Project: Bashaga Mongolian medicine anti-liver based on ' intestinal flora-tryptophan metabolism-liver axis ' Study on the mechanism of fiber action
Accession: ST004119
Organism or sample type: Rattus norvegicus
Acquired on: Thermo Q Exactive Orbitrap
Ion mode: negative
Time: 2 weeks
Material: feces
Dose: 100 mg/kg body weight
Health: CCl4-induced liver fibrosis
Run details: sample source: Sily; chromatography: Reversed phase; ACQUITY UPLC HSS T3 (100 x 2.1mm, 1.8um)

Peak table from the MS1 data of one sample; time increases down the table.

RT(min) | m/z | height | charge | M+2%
3.94 | 507.2960 | 2.9e5 | - | -
3.94 | 420.2139 | 2.8e5 | - | -
3.94 | 567.3527 | 2.7e5 | - | -
3.94 | 417.1949 | 2.6e5 | - | -
3.94 | 527.2678 | 2.6e5 | - | -
3.94 | 473.1847 | 2.3e5 | - | -
3.94 | 499.3277 | 2.3e5 | - | -
3.94 | 493.2804 | 1.9e5 | - | -
3.94 | 544.3126 | 1.8e5 | - | -
3.94 | 539.1914 | 1.8e5 | - | -
3.94 | 944.3923 | 1.5e5 | - | -
3.94 | 279.0905 | 1.4e5 | - | -
3.94 | 369.1916 | 1.4e5 | - | -
3.94 | 542.2962 | 1.2e5 | - | -
3.97 | 651.2907 | 4.6e5 | 1 | -
3.97 | 483.2057 | 4.3e5 | - | -
3.97 | 301.1077 | 4.2e5 | - | -
3.97 | 401.2178 | 4.2e5 | - | -
3.97 | 301.0715 | 4.1e5 | - | -
3.97 | 515.3118 | 3.7e5 | - | -
3.97 | 409.2228 | 3.6e5 | - | -
3.97 | 629.2237 | 2.7e5 | - | -
3.97 | 435.2384 | 2.4e5 | - | -
3.97 | 483.2370 | 2.4e5 | - | -
3.97 | 373.1867 | 2.3e5 | - | -
3.97 | 408.2236 | 1.9e5 | - | -
3.97 | 537.3063 | 1.9e5 | - | -
3.97 | 395.2075 | 1.8e5 | - | -
3.97 | 353.1969 | 1.7e5 | - | -
3.97 | 533.2960 | 1.6e5 | - | -
3.97 | 496.2995 | 1.4e5 | - | -
3.97 | 321.1372 | 1.2e5 | - | -
3.97 | 411.2033 | 1.2e5 | - | -
3.97 | 373.2229 | 1.2e5 | - | -
3.97 | 397.2595 | 1.2e5 | - | -
3.97 | 433.2437 | 1.2e5 | - | -
4.01 | 235.0641 | 4.9e5 | - | -
4.01 | 359.1141 | 4.8e5 | - | -
4.01 | 509.3115 | 4.8e5 | - | -
4.01 | 424.1610 | 4.7e5 | - | -
4.01 | 637.2761 | 4.6e5 | - | -
4.01 | 407.1346 | 4.1e5 | - | -
4.01 | 885.4282 | 4.1e5 | - | -
4.01 | 521.3118 | 3.2e5 | - | -
4.01 | 413.1635 | 3.0e5 | - | -
4.01 | 605.2981 | 3.0e5 | - | -
4.01 | 431.2289 | 2.9e5 | - | -
4.01 | 700.2714 | 2.6e5 | - | -
4.01 | 482.2606 | 2.4e5 | - | -
4.01 | 465.2484 | 2.2e5 | - | -
4.01 | 450.2345 | 2.0e5 | - | -
4.01 | 541.2468 | 2.0e5 | - | -
4.01 | 465.1950 | 1.9e5 | - | -
4.01 | 228.0744 | 1.8e5 | - | -
4.01 | 355.2490 | 1.7e5 | - | -
4.01 | 529.2833 | 1.5e5 | - | -
4.01 | 777.2383 | 1.4e5 | - | -
4.01 | 553.1717 | 1.4e5 | - | -
4.01 | 371.2071 | 1.4e5 | - | -
4.01 | 521.2757 | 1.3e5 | - | -
4.01 | 325.1654 | 1.0e5 | - | -
4.01 | 556.3134 | 9.3e4 | - | -
4.01 | 467.2302 | 8.8e4 | - | -
4.04 | 443.3124 | 4.7e5 | - | -
4.04 | 569.2027 | 4.3e5 | 1 | -
4.04 | 430.2265 | 3.9e5 | - | -
4.04 | 456.2715 | 3.6e5 | - | -
4.04 | 439.2830 | 3.3e5 | - | -
4.04 | 550.2226 | 3.0e5 | - | -
4.04 | 632.1976 | 2.8e5 | - | -
4.04 | 376.1036 | 2.7e5 | - | -
4.04 | 451.2004 | 2.2e5 | - | -
4.04 | 545.2784 | 2.2e5 | - | -
4.04 | 948.4229 | 2.1e5 | - | -
4.04 | 524.3305 | 1.7e5 | - | -
4.04 | 569.3686 | 1.5e5 | - | -
4.08 | 301.2019 | 4.4e5 | - | -
4.08 | 385.1325 | 4.3e5 | - | -
4.08 | 689.2856 | 3.1e5 | - | -
4.08 | 155.1067 | 2.7e5 | - | -
4.08 | 661.2496 | 2.4e5 | - | -
4.08 | 393.2644 | 2.4e5 | - | -
4.08 | 555.2243 | 1.9e5 | - | -
4.08 | 549.3067 | 1.7e5 | - | -
4.08 | 517.3005 | 9.7e4 | - | -
4.12 | 569.2790 | 4.3e5 | - | -
4.12 | 505.3172 | 3.8e5 | - | -
4.12 | 615.2443 | 3.2e5 | 1 | -
4.12 | 558.3101 | 2.7e5 | - | -
4.12 | 363.2386 | 2.5e5 | - | -
4.12 | 309.1343 | 2.4e5 | - | -
4.12 | 255.1599 | 2.2e5 | - | -
4.12 | 631.2756 | 2.1e5 | - | -
4.12 | 597.1977 | 2.1e5 | - | -
4.12 | 457.1902 | 1.9e5 | - | -
4.12 | 419.3128 | 1.8e5 | - | -
4.12 | 484.2547 | 1.7e5 | - | -
4.12 | 459.2416 | 1.4e5 | - | -
4.12 | 459.2058 | 1.3e5 | - | -
4.12 | 438.2708 | 1.3e5 | - | -
4.12 | 417.2277 | 1.2e5 | - | -
4.12 | 479.2649 | 1.1e5 | - | -
4.12 | 423.2028 | 9.4e4 | - | -
4.12 | 397.2228 | 9.1e4 | - | -
4.15 | 139.1116 | 4.8e5 | - | -
4.15 | 144.0443 | 3.7e5 | - | -
4.15 | 635.2604 | 3.0e5 | - | -
4.15 | 377.2807 | 2.5e5 | - | -
4.15 | 455.1381 | 2.3e5 | - | -
4.15 | 440.2740 | 2.3e5 | - | -
4.15 | 443.1739 | 2.1e5 | - | -
4.15 | 183.1018 | 2.1e5 | - | -
4.15 | 295.1549 | 1.9e5 | - | -
4.15 | 469.1167 | 1.8e5 | - | -
4.15 | 811.3157 | 1.5e5 | - | -
4.15 | 407.2076 | 1.5e5 | - | -
4.15 | 505.2808 | 1.5e5 | - | -
4.15 | 527.3583 | 1.1e5 | - | -
4.19 | 316.1347 | 4.8e5 | 2 | -
4.19 | 369.2280 | 3.3e5 | - | -
4.19 | 343.1191 | 3.3e5 | - | -
4.19 | 486.1882 | 2.6e5 | - | -
4.19 | 200.1284 | 2.4e5 | - | -
4.19 | 401.2540 | 2.3e5 | - | -
4.19 | 269.1757 | 2.2e5 | - | -
4.19 | 406.1144 | 2.2e5 | - | -
4.19 | 407.2440 | 2.2e5 | - | -
4.19 | 877.3681 | 2.1e5 | - | -
4.19 | 497.2211 | 1.7e5 | - | -
4.19 | 597.2739 | 1.4e5 | - | -
4.19 | 481.1903 | 1.3e5 | - | -
4.19 | 353.1606 | 1.1e5 | - | -
4.19 | 374.2628 | 1.1e5 | - | -
4.19 | 476.3095 | 1.1e5 | - | -
4.19 | 415.2338 | 1.0e5 | - | -
4.22 | 519.3328 | 4.5e5 | 1 | -
4.22 | 553.2090 | 2.2e5 | - | -
4.22 | 543.2631 | 2.2e5 | - | -
4.22 | 629.2600 | 2.0e5 | - | -
4.22 | 239.0920 | 1.9e5 | - | -
4.22 | 643.2385 | 1.5e5 | - | -
4.22 | 236.0719 | 1.1e5 | - | -
4.26 | 613.2285 | 3.6e5 | - | -
4.26 | 213.1125 | 2.5e5 | - | -
4.26 | 489.2857 | 2.1e5 | - | -
4.26 | 401.1240 | 1.7e5 | - | -
4.26 | 565.2470 | 1.6e5 | - | -
4.26 | 335.1866 | 9.0e4 | - | -
4.26 | 509.2569 | 7.9e4 | - | -
4.30 | 498.2883 | 4.6e5 | 1 | -
4.30 | 449.2541 | 4.5e5 | 1 | -
4.30 | 611.3443 | 4.4e5 | 1 | -
4.30 | 491.2630 | 3.8e5 | - | -
4.30 | 496.2733 | 3.7e5 | 1 | -
4.30 | 459.2522 | 3.1e5 | - | -
4.30 | 399.1843 | 2.1e5 | - | -
4.30 | 357.0801 | 1.9e5 | - | -
4.30 | 483.3331 | 1.7e5 | - | -
4.30 | 471.2405 | 1.4e5 | - | -
4.30 | 508.2530 | 1.3e5 | - | -
4.30 | 373.1683 | 1.2e5 | - | -
4.30 | 809.3011 | 1.2e5 | - | -
4.30 | 541.3740 | 1.1e5 | - | -
4.30 | 829.5458 | 1.1e5 | - | -
4.30 | 447.2385 | 9.2e4 | - | -
4.30 | 417.2494 | 8.5e4 | - | -
4.30 | 515.2670 | 5.5e4 | - | -
4.33 | 433.2589 | 4.7e5 | - | -
4.33 | 583.2185 | 4.0e5 | 1 | -
4.33 | 251.1285 | 3.1e5 | - | -
4.33 | 514.2838 | 2.9e5 | - | -
4.33 | 408.2238 | 2.7e5 | - | -
4.33 | 525.3429 | 2.7e5 | - | -
4.33 | 401.2330 | 2.6e5 | - | -
4.33 | 646.2136 | 2.4e5 | - | -
4.33 | 379.1765 | 2.1e5 | - | -
4.33 | 481.2801 | 1.9e5 | - | -
4.33 | 541.2834 | 1.7e5 | - | -
4.33 | 587.3249 | 1.5e5 | - | -
4.33 | 567.1871 | 1.5e5 | - | -
4.33 | 421.2258 | 1.4e5 | - | -
4.33 | 425.2546 | 1.4e5 | - | -
4.33 | 399.1476 | 1.4e5 | - | -
4.33 | 309.1707 | 1.3e5 | - | -
4.33 | 365.1630 | 1.1e5 | - | -
4.33 | 499.2371 | 1.1e5 | - | -
4.33 | 531.2971 | 1.1e5 | - | -
4.33 | 419.1715 | 9.5e4 | - | -
4.33 | 386.2263 | 9.1e4 | - | -
4.33 | 473.2751 | 8.1e4 | - | -
4.33 | 370.2312 | 7.3e4 | - | -
4.37 | 477.2855 | 4.2e5 | 1 | -
4.37 | 493.3171 | 4.1e5 | 1 | -
4.37 | 467.2313 | 2.8e5 | - | -
4.37 | 473.2544 | 2.1e5 | - | -
4.37 | 403.2157 | 1.7e5 | - | -
4.37 | 637.3243 | 1.7e5 | - | -
4.37 | 464.2182 | 1.7e5 | - | -
4.37 | 630.1816 | 1.5e5 | - | -
4.37 | 136.8618 | 1.5e5 | - | -
4.37 | 449.2001 | 1.4e5 | - | -
4.37 | 451.2344 | 1.2e5 | - | -
4.37 | 436.2550 | 1.1e5 | - | -
4.37 | 193.8146 | 9.7e4 | - | -
4.37 | 425.1847 | 7.0e4 | - | -
4.37 | 239.9030 | 6.9e4 | - | -
4.37 | 240.0745 | 6.6e4 | - | -
4.40 | 425.3023 | 4.5e5 | - | -
4.40 | 473.3268 | 4.2e5 | - | -
4.40 | 361.2858 | 3.6e5 | - | -
4.40 | 347.1511 | 2.7e5 | - | -
4.40 | 293.1392 | 2.2e5 | - | -
4.40 | 449.2903 | 2.0e5 | - | -
4.40 | 469.2611 | 1.9e5 | - | -
4.40 | 311.1863 | 1.6e5 | - | -
4.40 | 749.2801 | 1.4e5 | - | -
4.40 | 462.2944 | 1.3e5 | - | -
4.40 | 519.2961 | 1.3e5 | - | -
4.40 | 495.2598 | 1.2e5 | - | -
4.40 | 469.2259 | 9.4e4 | - | -
4.40 | 431.2079 | 9.2e4 | - | -
4.40 | 554.3407 | 9.2e4 | - | -
4.44 | 341.1967 | 4.6e5 | 1 | -
4.44 | 555.2990 | 4.6e5 | - | -
4.44 | 492.2575 | 4.5e5 | - | -
4.44 | 551.3584 | 3.7e5 | 1 | -
4.44 | 523.3274 | 3.5e5 | - | -
4.44 | 537.1763 | 3.2e5 | - | -
4.44 | 393.2281 | 2.7e5 | - | -
4.44 | 445.2536 | 2.6e5 | - | -
4.44 | 813.5504 | 2.5e5 | 1 | -
4.44 | 550.1871 | 2.2e5 | 1 | -
4.44 | 467.2109 | 2.1e5 | - | -
4.44 | 831.5613 | 2.1e5 | - | -
4.44 | 539.3584 | 1.9e5 | - | -
4.44 | 585.3097 | 1.9e5 | - | -
4.44 | 501.2848 | 1.9e5 | - | -
4.44 | 355.2489 | 1.8e5 | - | -
4.44 | 473.0721 | 1.8e5 | - | -
4.44 | 468.2589 | 1.4e5 | - | -
4.44 | 537.2361 | 1.2e5 | - | -
4.44 | 586.3596 | 9.5e4 | - | -
4.44 | 429.2308 | 9.4e4 | - | -
4.44 | 595.1808 | 8.6e4 | - | -
4.44 | 553.2475 | 7.5e4 | - | -
4.44 | 589.3401 | 6.8e4 | - | -
4.48 | 491.3014 | 4.0e5 | 1 | -
4.48 | 553.3191 | 4.0e5 | - | -
4.48 | 395.2435 | 2.7e5 | - | -
4.48 | 193.0895 | 2.4e5 | - | -
4.48 | 533.3113 | 2.3e5 | - | -
4.48 | 609.3283 | 2.1e5 | - | -
4.48 | 225.1126 | 1.7e5 | - | -
4.48 | 278.6060 | 1.3e5 | - | -
4.48 | 751.2310 | 1.3e5 | - | -
4.48 | 471.2763 | 9.8e4 | - | -
4.48 | 371.1530 | 9.0e4 | - | -
4.48 | 451.2156 | 8.7e4 | - | -
4.48 | 559.2930 | 7.5e4 | - | -
4.48 | 573.3098 | 7.3e4 | - | -
4.51 | 476.3094 | 1.3e5 | - | -
4.51 | 455.2654 | 1.3e5 | - | -
4.51 | 316.1166 | 1.3e5 | - | -
4.51 | 244.0695 | 1.2e5 | - | -
4.51 | 333.1373 | 1.1e5 | - | -
4.51 | 245.0482 | 1.0e5 | - | -
4.51 | 349.1678 | 9.6e4 | - | -
4.51 | 807.2830 | 8.7e4 | - | -
4.51 | 535.2911 | 5.5e4 | - | -
4.55 | 347.1861 | 2.6e5 | - | -
4.55 | 343.1188 | 2.4e5 | - | -
4.55 | 520.3365 | 1.5e5 | - | -
4.55 | 447.2749 | 1.5e5 | - | -
4.55 | 259.1812 | 1.0e5 | - | -
4.55 | 463.2702 | 1.0e5 | - | -
4.55 | 524.2859 | 8.6e4 | - | -
4.59 | 448.3062 | 4.2e5 | - | -
4.59 | 485.2904 | 3.6e5 | - | -
4.59 | 377.2330 | 1.8e5 | - | -
4.59 | 465.2855 | 1.8e5 | - | -
4.59 | 445.1135 | 1.4e5 | - | -
4.59 | 357.2281 | 1.3e5 | - | -
4.59 | 428.2286 | 1.2e5 | - | -
4.62 | 377.1996 | 2.8e5 | 1 | -
4.62 | 553.2106 | 2.6e5 | - | -
4.62 | 401.9281 | 2.4e5 | - | -
4.62 | 419.2105 | 2.0e5 | - | -
4.62 | 487.3421 | 2.0e5 | - | -
4.62 | 374.1045 | 1.5e5 | - | -
4.62 | 427.3172 | 1.3e5 | - | -
4.62 | 666.2557 | 1.2e5 | - | -
4.62 | 580.3117 | 1.2e5 | - | -
4.62 | 433.2222 | 1.1e5 | - | -
4.62 | 508.3354 | 9.0e4 | - | -
4.62 | 237.1126 | 7.2e4 | - | -
4.62 | 441.1942 | 7.0e4 | - | -
4.66 | 390.1190 | 4.3e5 | - | -
4.66 | 415.1789 | 4.3e5 | 1 | -
4.66 | 327.1236 | 4.2e5 | - | -
4.66 | 371.2435 | 3.9e5 | 1 | -
4.66 | 549.3431 | 2.1e5 | - | -
4.66 | 528.3167 | 2.0e5 | - | -
4.66 | 451.3052 | 1.7e5 | - | -
4.66 | 537.2527 | 1.7e5 | - | -
4.66 | 550.3008 | 1.3e5 | - | -
4.66 | 293.1052 | 9.4e4 | - | -
4.66 | 490.2887 | 8.6e4 | - | -
4.66 | 183.1381 | 8.6e4 | - | -
4.66 | 222.0925 | 8.2e4 | - | -
4.66 | 523.2907 | 6.5e4 | - | -
4.69 | 491.1193 | 4.7e5 | - | -
4.69 | 431.2056 | 1.6e5 | - | -
4.69 | 146.9600 | 1.1e5 | - | -
4.69 | 415.0666 | 9.7e4 | - | -
4.73 | 509.3479 | 1.7e5 | 1 | -
4.73 | 248.0971 | 1.6e5 | - | -
4.73 | 403.2693 | 1.2e5 | - | -
4.73 | 579.2623 | 1.1e5 | - | -
4.73 | 345.1710 | 9.0e4 | - | -
4.73 | 481.2259 | 7.0e4 | - | -
4.73 | 557.2779 | 6.5e4 | - | -
4.77 | 373.1686 | 3.5e5 | 1 | -
4.77 | 459.2749 | 2.9e5 | 1 | -
4.77 | 437.3019 | 2.4e5 | - | -
4.77 | 459.0930 | 2.2e5 | - | -
4.77 | 419.2798 | 2.2e5 | - | -
4.77 | 542.3154 | 1.6e5 | - | -
4.77 | 453.2342 | 1.4e5 | - | -
4.77 | 547.2935 | 1.2e5 | - | -
4.77 | 581.2019 | 7.0e4 | - | -
4.77 | 571.3482 | 4.8e4 | - | -
4.77 | 457.2957 | 4.7e4 | - | -
4.80 | 369.0908 | 2.4e5 | - | -
4.80 | 167.1430 | 2.1e5 | - | -
4.80 | 224.8028 | 2.1e5 | - | -
4.80 | 482.2868 | 1.9e5 | - | -
4.80 | 539.2679 | 1.7e5 | - | -
4.80 | 462.3218 | 1.7e5 | 1 | -
4.80 | 669.2590 | 1.0e5 | - | -
4.80 | 439.1788 | 9.2e4 | - | -
4.80 | 467.3013 | 7.4e4 | - | -
4.84 | 675.3058 | 4.7e5 | 1 | -
4.84 | 473.2908 | 4.6e5 | 1 | -
4.84 | 279.6140 | 3.6e5 | 2 | -
4.84 | 211.1331 | 3.3e5 | - | -
4.84 | 571.3256 | 2.5e5 | - | -
4.84 | 346.0592 | 2.4e5 | - | -
4.84 | 683.2467 | 2.4e5 | - | -
4.84 | 329.0689 | 2.3e5 | - | -
4.84 | 588.3137 | 2.2e5 | - | -
4.84 | 359.2801 | 2.1e5 | - | -
4.84 | 656.2294 | 1.8e5 | - | -
4.84 | 417.2641 | 1.7e5 | - | -
4.84 | 394.2440 | 1.6e5 | - | -
4.84 | 399.2369 | 1.4e5 | - | -
4.84 | 693.2556 | 1.2e5 | - | -
4.84 | 406.1900 | 1.1e5 | - | -
4.84 | 350.2051 | 1.1e5 | - | -
4.84 | 649.2663 | 8.1e4 | - | -
4.84 | 494.3564 | 6.6e4 | - | -
4.84 | 214.8738 | 3.1e4 | - | -
4.88 | 543.3114 | 3.3e5 | - | -
4.88 | 299.1861 | 3.1e5 | - | -
4.88 | 335.2226 | 2.7e5 | - | -
4.88 | 685.2524 | 2.1e5 | 1 | -
4.88 | 507.2726 | 1.9e5 | 1 | -
4.88 | 393.2645 | 1.8e5 | - | -
4.88 | 431.3484 | 1.7e5 | - | -
4.88 | 339.1269 | 1.3e5 | - | -
4.88 | 593.3336 | 1.2e5 | - | -
4.88 | 375.2172 | 1.1e5 | - | -
4.88 | 529.3377 | 9.8e4 | - | -
4.88 | 549.2525 | 9.6e4 | - | -
4.88 | 213.8823 | 8.3e4 | - | -
4.88 | 503.2650 | 6.8e4 | - | -
4.88 | 371.1527 | 6.5e4 | - | -
4.88 | 427.2693 | 6.5e4 | - | -
4.88 | 339.2173 | 6.0e4 | - | -
4.88 | 515.3208 | 5.0e4 | - | -
4.91 | 535.3633 | 4.1e5 | 1 | -
4.91 | 325.2016 | 2.6e5 | - | -
4.91 | 552.3186 | 2.5e5 | - | -
4.91 | 333.2068 | 2.0e5 | - | -
4.91 | 539.2286 | 1.6e5 | - | -
4.91 | 279.7963 | 1.5e5 | - | -
4.91 | 479.0986 | 1.2e5 | - | -
4.91 | 559.3481 | 8.8e4 | - | -
4.91 | 513.2519 | 8.5e4 | - | -
4.91 | 286.6219 | 8.2e4 | - | -
4.91 | 557.3122 | 6.9e4 | - | -
4.91 | 555.3892 | 6.8e4 | - | -
4.91 | 362.8752 | 6.8e4 | - | -
4.91 | 394.2312 | 6.7e4 | - | -
4.91 | 161.8746 | 6.7e4 | - | -
4.91 | 395.2079 | 5.5e4 | - | -
4.91 | 401.2540 | 4.9e4 | - | -
4.95 | 515.3008 | 4.3e5 | 1 | -
4.95 | 553.2104 | 2.5e5 | - | -
4.95 | 361.2021 | 2.4e5 | - | -
4.95 | 535.2728 | 2.0e5 | - | -
